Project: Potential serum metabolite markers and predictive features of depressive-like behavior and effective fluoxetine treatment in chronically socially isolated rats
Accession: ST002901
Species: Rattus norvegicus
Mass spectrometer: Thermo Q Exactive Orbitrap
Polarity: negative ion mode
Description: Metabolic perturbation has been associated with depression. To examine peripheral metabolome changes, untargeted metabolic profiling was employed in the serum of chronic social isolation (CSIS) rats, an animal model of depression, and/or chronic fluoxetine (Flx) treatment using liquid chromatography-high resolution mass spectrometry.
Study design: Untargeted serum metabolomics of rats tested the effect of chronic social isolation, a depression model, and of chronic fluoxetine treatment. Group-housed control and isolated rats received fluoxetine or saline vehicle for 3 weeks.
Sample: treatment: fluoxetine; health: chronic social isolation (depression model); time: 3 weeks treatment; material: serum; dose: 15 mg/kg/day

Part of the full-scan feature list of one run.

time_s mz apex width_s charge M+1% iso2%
926 122.0737 1.9e4 33 - - -
926 213.9112 1.7e4 99 - - -
926 131.0838 1.3e4 16 - - -
926 204.0058 9.0e3 69 - - -
930 101.0255 3.3e5 56 - - -
930 128.9343 2.9e5 96 - - -
930 73.9708 8.9e4 26 - - -
930 89.0155 4.6e4 63 - - -
930 89.0341 4.5e4 72 - - -
930 257.1258 4.1e4 13 - - -
930 94.9258 2.3e4 26 - - -
930 172.0625 7.3e3 63 - - -
933 286.1883 5.1e4 13 - - -
933 110.0011 7.8e3 33 - - -
936 218.9826 8.1e3 119 - - -
939 132.8691 5.5e5 30 - - -
939 101.0254 3.2e5 20 - - -
939 71.0139 1.2e5 30 - - -
939 244.1303 3.3e4 20 - - -
939 89.0137 2.4e4 69 - - -
939 284.1616 2.3e4 30 - - -
939 88.0412 1.4e4 122 - - -
943 134.8663 4.2e5 33 - - -
943 231.9319 3.0e5 50 - - -
943 192.9294 2.0e5 13 - - -
943 336.8586 1.5e5 13 - - -
943 146.9246 1.1e5 13 - - -
943 189.9323 1.0e5 13 - - -
943 194.9248 8.9e4 16 - - -
943 302.1469 8.7e4 13 - - -
943 178.9212 7.6e4 69 - - -
943 126.8823 6.7e4 73 - - -
943 188.9500 6.6e4 69 - - -
943 144.9605 5.4e4 30 - - -
943 203.9372 5.1e4 13 - - -
943 191.9331 5.0e4 13 - - -
943 187.9426 4.6e4 30 - - -
943 90.9341 4.1e4 13 - - -
943 170.8718 4.1e4 73 - - -
943 148.9198 3.9e4 13 - - -
